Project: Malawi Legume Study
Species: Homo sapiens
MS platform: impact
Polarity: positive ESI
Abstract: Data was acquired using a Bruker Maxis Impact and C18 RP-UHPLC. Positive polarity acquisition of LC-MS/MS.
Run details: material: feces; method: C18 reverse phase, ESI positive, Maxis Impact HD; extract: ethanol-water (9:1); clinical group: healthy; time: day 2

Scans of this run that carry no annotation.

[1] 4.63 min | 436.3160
++++ [70-100%]: [436.3161]
+++ [30-70%]: [110.0716, 156.0773, 418.3099]
++ [10-30%]: [95.0878, 111.0699, 133.1026, 145.1000, 151.1107, 311.0595, 381.3204, 382.3189, 417.3388, 434.2686]
+ [0-10%]: [247.0603, 294.1187, 322.2609, 419.3174]

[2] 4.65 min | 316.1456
++++ [70-100%]: [180.1024]
++ [10-30%]: [124.0780, 125.0817, 149.0596, 150.0614, 222.0399, 230.7861, 240.0562, 303.1705]
+ [0-10%]: [150.0199, 181.1058, 204.0090, 228.0877, 246.1329, 250.9484, 254.0694, 290.0370, 301.1037]

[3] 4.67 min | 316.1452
++++ [70-100%]: [180.1036]
+++ [30-70%]: [222.0477, 240.0537]
++ [10-30%]: [149.0623, 181.1075, 224.0658, 241.0578, 258.0669, 303.1707, 316.1462]
+ [0-10%]: [149.1355, 162.0880, 166.0876, 204.0344, 214.0750, 223.0438, 242.0747, 255.0815]

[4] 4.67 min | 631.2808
++++ [70-100%]: [631.2820]
+++ [30-70%]: [347.1291, 365.1387]
++ [10-30%]: [345.1762, 348.1360, 366.1355, 377.1377, 381.1200, 401.1395, 506.2013, 508.2100]
+ [0-10%]: [149.1521, 232.9735, 301.1438, 303.1718, 339.1429, 359.1406, 417.6713]

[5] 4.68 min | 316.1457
++++ [70-100%]: [180.1028]
+++ [30-70%]: [240.0533, 303.1730]
++ [10-30%]: [204.0292, 222.0477, 255.1614, 316.1470]
+ [0-10%]: [111.9428, 124.0767, 149.0617, 181.1060, 182.1079, 191.0161, 224.0602, 242.8530, 256.2638, 258.0601, 304.1792]

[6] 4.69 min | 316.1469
++++ [70-100%]: [180.1021]
+++ [30-70%]: [149.0612, 240.0540, 258.0674]
++ [10-30%]: [105.0359, 124.0737, 166.0850, 181.1071, 196.0653, 222.0440, 257.1779, 263.0835, 303.1744]
+ [0-10%]: [106.0369, 120.0849, 198.0739, 228.1436, 237.8304]

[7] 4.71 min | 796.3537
++++ [70-100%]: [796.3574]
+++ [30-70%]: [502.2048]
++ [10-30%]: [180.1013, 324.1092, 357.2739, 384.1651, 458.2153, 503.2047, 627.2705, 628.2917, 671.2539, 672.2725, 767.9781, 794.4565]
+ [0-10%]: [230.9888, 415.1193, 653.3782, 660.2834]

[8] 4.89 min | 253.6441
++++ [70-100%]: [224.1238]
+++ [30-70%]: [233.1328]
++ [10-30%]: [187.1070, 196.1132, 215.1142]
+ [0-10%]: [119.0908, 128.0628, 136.0595, 136.1218, 146.0841, 157.1060, 175.1505, 183.1140, 185.0476, 188.0944, 197.1125, 242.1361, 245.1363]

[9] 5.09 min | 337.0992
++++ [70-100%]: [125.0744, 210.9228, 257.0316, 303.2313, 309.1395, 325.0289, 335.2168]
+++ [30-70%]: [124.0782, 139.1053, 175.0368, 220.9668, 260.9234, 275.9923, 308.9134, 315.0165, 324.1378, 326.9283, 335.1799]

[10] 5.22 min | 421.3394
++++ [70-100%]: [421.3425]
++ [10-30%]: [313.8921, 383.3333, 385.2026]
+ [0-10%]: [111.0849, 124.0678, 161.0914, 179.0955, 196.1000, 207.9216, 240.9849, 303.2480, 357.1345, 385.3429, 390.0737, 397.9929, 402.0989, 402.3212]

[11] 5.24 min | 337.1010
++++ [70-100%]: [337.1050]
++ [10-30%]: [211.2123]
+ [0-10%]: [126.0211, 128.0186, 129.1050, 149.0918, 179.0275, 229.1514, 243.2090, 247.1788, 250.0450, 252.0968, 257.1272, 274.0109, 277.1678, 283.1406, 294.1169, 305.1182]

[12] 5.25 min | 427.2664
++++ [70-100%]: [285.2441]
++ [10-30%]: [254.2527, 427.2657]
+ [0-10%]: [148.0576, 208.2242, 213.1066, 216.0647, 244.0450, 247.0867, 272.1349, 285.1841, 286.2499, 326.0006, 339.3218, 346.0197, 366.2188, 404.0538, 408.2561]

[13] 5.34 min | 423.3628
++++ [70-100%]: [423.3581]
++ [10-30%]: [81.0719, 133.0969, 135.1187, 139.1111, 145.1028, 161.1351, 163.1516, 173.1328, 175.1479, 189.1671, 201.1666, 285.2476, 367.3064]
+ [0-10%]: [109.0995, 149.1268, 255.2163, 293.9491]

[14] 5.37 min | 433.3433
++++ [70-100%]: [433.3411]
+ [0-10%]: [83.0180, 133.0676, 211.1510, 262.2602, 267.1739, 272.0933, 293.2056, 315.2205, 324.9682, 355.0216, 359.7196, 367.6580, 388.1577, 395.2925, 396.2984, 410.9844, 414.3124]

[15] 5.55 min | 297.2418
++++ [70-100%]: [282.2800]
++ [10-30%]: [95.0887, 236.2406, 264.2689]
+ [0-10%]: [82.0608, 83.0872, 85.0266, 93.0723, 106.0764, 123.0818, 125.1340, 136.9287, 149.1290, 224.2420, 230.9988, 250.9443, 252.2731, 279.2372]

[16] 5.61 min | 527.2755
++++ [70-100%]: [142.9378, 341.3068]
+++ [30-70%]: [527.2770]
++ [10-30%]: [142.0284, 142.9161, 144.9321, 160.9489, 223.0665, 228.0050, 267.2715, 352.2868, 496.9884]
+ [0-10%]: [188.0819, 339.2878, 458.0141, 462.4292, 485.5138, 520.4996]

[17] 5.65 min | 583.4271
++++ [70-100%]: [329.2019, 583.4257]
+++ [30-70%]: [311.1917, 347.2121]
++ [10-30%]: [293.1810, 312.1945, 330.2045]
+ [0-10%]: [294.1833, 295.1906, 313.1103, 313.1928, 315.1802, 329.1358, 331.2074, 334.2107, 348.2168, 349.2171, 365.2250]

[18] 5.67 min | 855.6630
++++ [70-100%]: [583.4269]
+++ [30-70%]: [311.1914, 329.2020, 347.2122, 584.4301]
+ [0-10%]: [293.1797, 312.1960, 317.2082, 330.2044, 333.1916, 348.2161, 585.4307, 586.4265, 587.4275]

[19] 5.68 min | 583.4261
++++ [70-100%]: [329.2007, 583.4266]
+++ [30-70%]: [311.1915, 347.2138]
++ [10-30%]: [293.1817, 348.2148]
+ [0-10%]: [164.9207, 285.0156, 294.1859, 295.1078, 312.1947, 313.2006, 317.2051, 327.1784, 330.2060, 369.6828, 463.2281, 477.8035]

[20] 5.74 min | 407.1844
++++ [70-100%]: [407.1862]
++ [10-30%]: [174.0916]
+ [0-10%]: [167.0824, 207.1054, 246.0723, 247.0507, 249.1165, 251.0617, 285.9946, 291.1403, 303.1733, 324.0218, 337.8356, 339.0318, 339.1715, 341.7509, 353.8492, 390.3265]

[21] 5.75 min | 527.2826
++++ [70-100%]: [142.9404]
++ [10-30%]: [155.0117, 183.0056, 341.3108, 342.3136, 527.2801]
+ [0-10%]: [86.0936, 144.9433, 257.2291, 311.9289, 316.3689, 339.2563, 386.3700, 428.5141, 497.8583, 508.2931, 509.3762, 525.2070]

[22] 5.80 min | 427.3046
++++ [70-100%]: [427.3071]
++ [10-30%]: [145.1304]
+ [0-10%]: [131.1209, 160.0685, 170.1272, 202.9659, 229.0577, 271.2820, 285.2349, 370.1380, 390.1751, 398.2172, 401.6810, 408.2459, 409.3758, 410.3722, 425.2179, 425.2742]

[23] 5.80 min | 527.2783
++++ [70-100%]: [142.9393]
++ [10-30%]: [160.9513]
+ [0-10%]: [106.0481, 120.0805, 132.0195, 144.9361, 145.0531, 155.0109, 178.9312, 204.0742, 269.9894, 341.2470, 341.3078, 343.3230, 465.2119, 475.0030, 524.4439, 525.2769]

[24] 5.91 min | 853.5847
++++ [70-100%]: [853.5925]
+ [0-10%]: [86.0951, 219.0041, 239.0210, 312.2691, 328.1706, 344.1056, 394.3414, 422.0391, 474.1286, 497.6000, 511.2517, 575.2097, 624.3132, 722.0428, 749.9910, 765.1049, 851.5919]

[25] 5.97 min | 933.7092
++++ [70-100%]: [355.2166, 635.4573]
+++ [30-70%]: [337.2063, 636.4606]
++ [10-30%]: [356.2207, 373.2281]
+ [0-10%]: [225.0811, 243.0928, 261.1016, 319.1956, 338.2103, 339.2131, 343.2250, 357.2201, 374.2330, 637.4625, 638.4659, 639.4488]

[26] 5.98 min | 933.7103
++++ [70-100%]: [355.2175, 635.4575]
+++ [30-70%]: [337.2072, 636.4624]
++ [10-30%]: [338.2104, 356.2213]
+ [0-10%]: [243.0925, 261.1034, 319.1974, 320.1982, 343.2241, 357.2243, 359.2132, 373.2277, 374.2296, 637.4640, 638.4597, 639.4512]

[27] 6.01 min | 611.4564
++++ [70-100%]: [611.4617]
+++ [30-70%]: [325.2068, 343.2133, 361.2259]
++ [10-30%]: [307.1946, 313.1584, 321.2406, 326.2194]
+ [0-10%]: [142.9450, 298.3171, 299.2594, 313.0529, 357.2079, 366.1364, 484.3198, 588.0242, 597.3091, 608.3250]

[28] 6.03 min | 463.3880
++++ [70-100%]: [463.3896]
+ [0-10%]: [113.9877, 145.1037, 149.0950, 181.1150, 205.1977, 285.1361, 286.1762, 289.1712, 314.2281, 331.2305, 338.1172, 361.2134, 397.0204, 402.9743, 429.8292, 460.7382, 461.2975]

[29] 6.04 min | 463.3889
++++ [70-100%]: [463.3867]
++ [10-30%]: [290.2964, 299.1550]
+ [0-10%]: [95.0693, 169.1077, 241.2034, 243.0894, 289.1577, 291.1463, 294.2065, 295.2476, 301.1591, 316.2005, 317.1422, 323.1249, 337.2101, 388.1985, 415.2336]

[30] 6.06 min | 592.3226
++++ [70-100%]: [301.1568]
+++ [30-70%]: [303.1720]
++ [10-30%]: [180.1022, 299.1400, 302.1586, 304.1748, 343.1669, 466.2359, 592.3280]
+ [0-10%]: [181.1058, 185.1059, 241.1328, 300.1438, 301.1208, 344.1699, 467.2492, 589.3095, 590.3101]

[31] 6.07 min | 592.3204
++++ [70-100%]: [301.1558]
+++ [30-70%]: [180.1028, 302.1585, 303.1718]
++ [10-30%]: [299.1399, 343.1656, 466.2328]
+ [0-10%]: [181.1015, 211.1232, 241.1409, 259.1432, 273.1634, 300.1401, 304.1713, 344.1733, 345.1833, 464.2167, 590.3090]

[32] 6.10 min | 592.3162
++++ [70-100%]: [301.1547]
+++ [30-70%]: [180.1022, 303.1688, 343.1680]
++ [10-30%]: [299.1400, 302.1602, 466.2365]
+ [0-10%]: [124.0759, 181.1027, 271.1481, 273.1617, 300.1385, 304.1712, 344.1646, 465.2231, 467.2386, 589.3021, 592.3209]

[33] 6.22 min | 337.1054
++++ [70-100%]: [337.1067]
++ [10-30%]: [142.9980, 229.1263, 278.8935, 286.1420, 335.1307, 335.1720]
+ [0-10%]: [140.1041, 167.8348, 178.1385, 243.0783, 252.9268, 298.1959, 319.1343, 319.3055, 330.1787, 335.2259, 335.2622]

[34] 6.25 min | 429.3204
++++ [70-100%]: [429.3230]
+++ [30-70%]: [427.3565]
++ [10-30%]: [121.1015, 149.0987, 150.0950, 163.0748, 376.1253, 426.3638]
+ [0-10%]: [85.0264, 97.1038, 109.0817, 124.0033, 150.0024, 298.1214, 303.1875, 331.1950, 367.2674, 421.1448]

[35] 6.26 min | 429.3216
++++ [70-100%]: [429.3203]
++ [10-30%]: [149.0936, 191.1080, 303.1846, 326.2717, 339.2217, 345.3522, 358.2416, 393.6900, 413.2987, 426.3611, 427.3620]
+ [0-10%]: [85.0316, 86.0269, 205.0129, 285.1811, 359.2519, 369.3094]

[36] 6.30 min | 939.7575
++++ [70-100%]: [639.4902]
+++ [30-70%]: [339.2224, 357.2336, 640.4938]
++ [10-30%]: [321.2120, 345.2393, 375.2443]
+ [0-10%]: [322.2153, 340.2255, 341.2271, 358.2364, 359.2401, 376.2465, 641.4966, 642.4999, 643.4835, 645.5052]

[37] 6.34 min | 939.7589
++++ [70-100%]: [639.4904]
+++ [30-70%]: [339.2230, 357.2338, 640.4940]
++ [10-30%]: [321.2122, 375.2440]
+ [0-10%]: [322.2161, 340.2263, 341.2269, 345.2395, 358.2372, 359.2413, 361.2263, 376.2471, 641.4963, 642.4941, 643.4860]

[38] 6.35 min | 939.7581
++++ [70-100%]: [639.4904]
+++ [30-70%]: [339.2229, 357.2336, 640.4938]
++ [10-30%]: [375.2438]
+ [0-10%]: [321.2120, 322.2155, 340.2263, 341.2263, 345.2397, 358.2361, 359.2395, 376.2467, 641.4950, 642.4946]

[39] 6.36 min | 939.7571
++++ [70-100%]: [639.4899]
+++ [30-70%]: [357.2336, 640.4932]
++ [10-30%]: [339.2225, 375.2437]
+ [0-10%]: [321.2128, 322.2142, 340.2260, 345.2396, 358.2376, 359.2383, 376.2492, 641.4963, 642.4962, 643.4824, 645.5053]

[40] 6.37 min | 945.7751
++++ [70-100%]: [345.2391]
++ [10-30%]: [346.2430, 640.4941, 641.4973, 645.5081]
+ [0-10%]: [339.2227, 340.2254, 343.2195, 347.2450, 357.2327, 358.2378, 375.2424, 376.2476, 639.4888, 642.4950, 643.4792, 644.4902, 646.5103]

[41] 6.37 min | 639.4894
++++ [70-100%]: [339.2230, 357.2323, 639.4901]
+++ [30-70%]: [375.2434]
++ [10-30%]: [321.2105, 340.2257, 358.2365]
+ [0-10%]: [322.2169, 323.2215, 337.1086, 341.2261, 343.2185, 345.2416, 358.1860, 359.2437, 361.2279, 376.2428, 398.2566]

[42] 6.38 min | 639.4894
++++ [70-100%]: [639.4885]
+++ [30-70%]: [339.2221, 357.2325, 375.2444]
++ [10-30%]: [321.2133, 340.2276, 358.2356]
+ [0-10%]: [322.2151, 337.1090, 341.2215, 345.2467, 355.2202, 359.2323, 361.2313, 362.2372, 376.2470, 377.2461, 637.3088]

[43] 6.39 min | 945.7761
++++ [70-100%]: [345.2397]
++ [10-30%]: [346.2421, 640.4943, 641.4933, 645.5064]
+ [0-10%]: [339.2213, 340.2268, 343.2135, 357.2352, 358.2367, 359.2375, 361.2271, 375.2466, 376.2455, 639.4935, 642.4988, 643.4841, 646.5052]

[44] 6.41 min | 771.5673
++++ [70-100%]: [771.5682]
+++ [30-70%]: [471.3008]
++ [10-30%]: [149.0141, 323.2291, 339.2276, 341.2365, 357.2373, 379.2531, 380.2581, 397.2601]
+ [0-10%]: [112.9988, 285.2322, 300.9551, 358.2393, 360.7209, 379.2257, 398.2794, 455.3324]

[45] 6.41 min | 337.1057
++++ [70-100%]: [337.1069]
+ [0-10%]: [95.0846, 199.1464, 203.0562, 227.1740, 229.1467, 236.2489, 255.1127, 276.9159, 287.1499, 314.0117, 321.2553, 321.3127, 335.3134]

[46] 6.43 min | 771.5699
++++ [70-100%]: [471.3025, 771.5635]
+++ [30-70%]: [323.2248, 397.2597]
++ [10-30%]: [149.0101, 339.2224, 341.2253, 357.2277, 379.2525, 398.2592, 455.3410, 470.3234, 472.3017]
+ [0-10%]: [99.1212, 321.2133, 379.2007, 453.3365, 455.3139]

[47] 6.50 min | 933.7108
++++ [70-100%]: [635.4575]
+++ [30-70%]: [355.2168, 373.2280, 636.4609]
++ [10-30%]: [337.2067, 343.2238, 637.4710]
+ [0-10%]: [338.2050, 356.2190, 357.2195, 359.2106, 374.2308, 375.2435, 630.5573, 636.3411, 638.4722, 639.4525, 641.4753]

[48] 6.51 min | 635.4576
++++ [70-100%]: [355.2176]
+++ [30-70%]: [337.1063, 373.2300, 635.4666]
++ [10-30%]: [321.2449, 322.2455, 337.2059, 337.2474, 339.2143, 340.2237, 356.2209, 357.2311]
+ [0-10%]: [120.9263, 243.0988, 264.2733, 338.1146, 371.2115, 426.9498]

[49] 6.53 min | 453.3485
++++ [70-100%]: [453.3479]
++ [10-30%]: [280.3036, 313.2756, 450.3047]
+ [0-10%]: [124.0783, 179.0589, 179.1431, 215.0172, 239.1256, 239.1657, 339.2210, 355.1926, 355.2188, 357.2509, 389.2449, 428.1937, 434.3477, 449.1607]

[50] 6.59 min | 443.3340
++++ [70-100%]: [443.3364]
++ [10-30%]: [166.0888]
+ [0-10%]: [76.0616, 132.0882, 155.0104, 221.1817, 252.0347, 255.1492, 286.6983, 300.2619, 341.1888, 343.2268, 365.2386, 383.3040, 392.3475, 395.1862, 420.2226, 441.2555]

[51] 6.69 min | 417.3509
++++ [70-100%]: [182.0821]
+++ [30-70%]: [136.0768, 156.0781, 188.0694, 205.0960, 415.2958]
++ [10-30%]: [97.0907, 132.0810, 133.0268, 159.0907, 165.0524, 185.0338, 189.0728, 252.9668, 358.2334, 370.2203, 373.2021, 374.3166]

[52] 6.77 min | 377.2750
++++ [70-100%]: [377.2695]
++ [10-30%]: [195.1215, 262.0383, 359.3504, 375.2487]
+ [0-10%]: [81.0685, 86.0974, 89.0571, 90.9787, 137.0239, 155.0413, 196.1296, 213.2468, 290.9933, 327.0016, 341.1649, 375.0252, 375.1802]

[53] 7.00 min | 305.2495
++++ [70-100%]: [305.2523]
++ [10-30%]: [93.0695, 177.1658, 181.1266]
+ [0-10%]: [81.0675, 92.0347, 97.0644, 97.1036, 117.0695, 135.1169, 137.1337, 163.1562, 199.1424, 205.0812, 205.1514, 213.0921, 235.1632, 303.1545]

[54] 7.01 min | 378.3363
++++ [70-100%]: [123.0932, 164.1265, 228.0607, 261.0336, 311.1989, 330.2058, 345.1893]
+++ [30-70%]: [100.0663, 155.0116, 173.0615, 288.1564, 288.8138, 294.1644, 329.1710, 329.2035, 335.1759, 336.9878, 339.2278]

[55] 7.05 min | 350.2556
++++ [70-100%]: [313.2046]
+++ [30-70%]: [119.0885, 159.1210, 180.1423, 193.1211, 236.0591, 279.1799, 313.2702, 314.2136, 315.2242, 327.1687, 330.2622, 331.2271]
++ [10-30%]: [121.0992, 331.1744, 331.2968, 333.2789]

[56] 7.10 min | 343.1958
++++ [70-100%]: [343.1973]
++ [10-30%]: [99.1175, 237.2222, 245.0264]
+ [0-10%]: [75.0428, 89.0637, 129.0912, 137.1311, 139.1141, 147.0175, 177.1648, 183.1767, 193.1217, 205.1877, 245.1619, 287.2447, 315.2101, 329.1952]

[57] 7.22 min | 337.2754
++++ [70-100%]: [337.2729]
+++ [30-70%]: [326.9093]
++ [10-30%]: [76.0384, 85.0987, 130.0656, 147.1183, 160.9745, 176.9844, 179.0002, 225.0369, 238.9076, 253.0750, 295.1871, 307.2915, 319.0990, 319.1938, 335.2191, 335.3208]

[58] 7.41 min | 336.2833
++++ [70-100%]: [109.0971, 186.0518, 196.1451, 331.2204]
+++ [30-70%]: [97.0952, 110.1049, 112.0279, 125.0768, 139.0984, 149.0158, 151.1386, 197.0147, 223.2011, 255.0764, 255.2313, 261.8822, 281.1548, 308.9099]

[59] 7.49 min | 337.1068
++++ [70-100%]: [337.1056]
++ [10-30%]: [331.2223]
+ [0-10%]: [80.9459, 165.0744, 184.8927, 229.1050, 237.2224, 267.1200, 292.2724, 296.1548, 305.0928, 313.1990, 321.1467, 331.2515, 335.1771, 335.2223]

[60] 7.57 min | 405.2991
++++ [70-100%]: [405.2986]
++ [10-30%]: [339.2266]
+ [0-10%]: [98.1046, 167.0985, 240.1107, 295.1014, 299.2457, 303.2436, 304.1938, 317.1968, 337.1133, 343.0936, 347.1308, 349.3853, 357.2342, 358.1550, 360.3235, 403.2973]
